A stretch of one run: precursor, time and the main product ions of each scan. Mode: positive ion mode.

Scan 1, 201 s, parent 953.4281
strong (>30%): 215.136 399.224
medium (5-30%): 120.075 136.074 144.079 185.093 199.071 211.142 216.136 217.079 245.078 302.166 312.152 342.124 348.148 374.127 381.208 382.225 392.141 400.230 527.217 555.180 555.216 556.207 562.279 739.298
weak (<5%): 157.098 393.154

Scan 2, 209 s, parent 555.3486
strong (>30%): 200.137 228.133 327.201
medium (5-30%): 116.066 120.076 141.099 183.109 201.123 213.159 217.121 223.059 229.119 268.163 291.051 291.080 299.198 309.191 310.175 328.189
weak (<5%): 117.066 155.112 199.141 211.146 215.102 215.133 228.082 263.144 285.007

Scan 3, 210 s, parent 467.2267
strong (>30%): 120.076 177.100
medium (5-30%): 116.065 121.081 178.107 205.096 263.138
weak (<5%): 103.049 110.062 117.066 121.056 152.072 155.076 157.061 178.071 201.119 206.099 213.123 217.093 227.102 250.101 251.135 255.114 264.141 287.125 307.165 331.182 350.188

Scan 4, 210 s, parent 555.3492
strong (>30%): 116.064 120.075 200.135 201.124 228.132 229.113 327.201 328.182
medium (5-30%): 130.084 136.069 148.001 169.127 183.151 185.156 187.106 199.145 213.113 225.035 227.099 230.116 256.186 268.175 285.018 299.066 310.185 328.131 328.223 500.243

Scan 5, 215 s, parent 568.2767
strong (>30%): 120.076 306.140
medium (5-30%): 116.064 121.081 157.057 159.073 177.095 201.095 205.094 211.143 212.138 213.129 222.102 223.102 240.129 263.134 264.131 267.149 268.153 271.204 276.132 279.133 284.157 310.159 339.216 360.197 425.212 565.311

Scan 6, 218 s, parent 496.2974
strong (>30%): 95.055 168.074 496.299
medium (5-30%): 97.095 114.061 120.076 124.085 126.016 129.098 136.076 157.097 169.086 177.113 185.165 193.115 211.130 212.082 213.054 213.118 221.129 235.106 296.097 342.192 346.195 423.289 424.283 452.302 478.250

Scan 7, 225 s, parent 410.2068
strong (>30%): 120.077 169.074
medium (5-30%): 96.041 106.054 112.072 116.068 121.078 143.049 175.075 189.055 196.106 207.087 225.045 241.113 242.098 244.105 249.153 258.106 267.138 268.155 277.067 294.149 316.157 354.127 358.092 369.152 374.198 378.177

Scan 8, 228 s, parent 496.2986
strong (>30%): 168.073 496.299
medium (5-30%): 95.056 119.083 126.015 139.107 157.118 159.112 169.068 173.129 175.104 193.122 195.115 208.060 211.105 211.132 213.161 227.137 229.150 335.234 353.242 423.275
weak (<5%): 124.087 125.089 185.130 223.098 253.186 319.203

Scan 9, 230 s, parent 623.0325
strong (>30%): 477.988 540.005 558.018 623.033
medium (5-30%): 269.933 287.948 289.941 291.942 331.952 351.957 393.968 413.971 415.977 455.988 457.981 475.994 541.009 559.015
weak (<5%): 125.988 245.932 290.931 311.944 333.946 352.943 353.953 373.962 416.960 478.982

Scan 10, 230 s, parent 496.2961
strong (>30%): 168.073 496.303
medium (5-30%): 95.055 126.017 147.114 159.114 168.038 169.075 175.110 193.117 199.143 203.105 208.061 211.130 213.151 213.167 223.147 225.163 227.141 241.157 251.071 335.234 336.249 351.229 353.241
weak (<5%): 177.126 244.152 337.217

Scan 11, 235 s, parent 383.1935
strong (>30%): 169.073 383.196
medium (5-30%): 107.049 121.064 130.050 133.968 161.089 168.148 170.075 197.128 223.105 242.206 363.193

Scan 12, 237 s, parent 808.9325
strong (>30%): 460.251 478.263 496.271 514.283 532.292 554.274 555.278
medium (5-30%): 335.235 336.241 411.251 429.260 447.271 461.254 462.246 479.255 497.271 515.285 518.263 533.298 534.294 536.266 556.281
weak (<5%): 147.998 317.221 353.248 378.167 516.290 537.272

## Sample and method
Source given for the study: animalia
MS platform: maXis
Preparation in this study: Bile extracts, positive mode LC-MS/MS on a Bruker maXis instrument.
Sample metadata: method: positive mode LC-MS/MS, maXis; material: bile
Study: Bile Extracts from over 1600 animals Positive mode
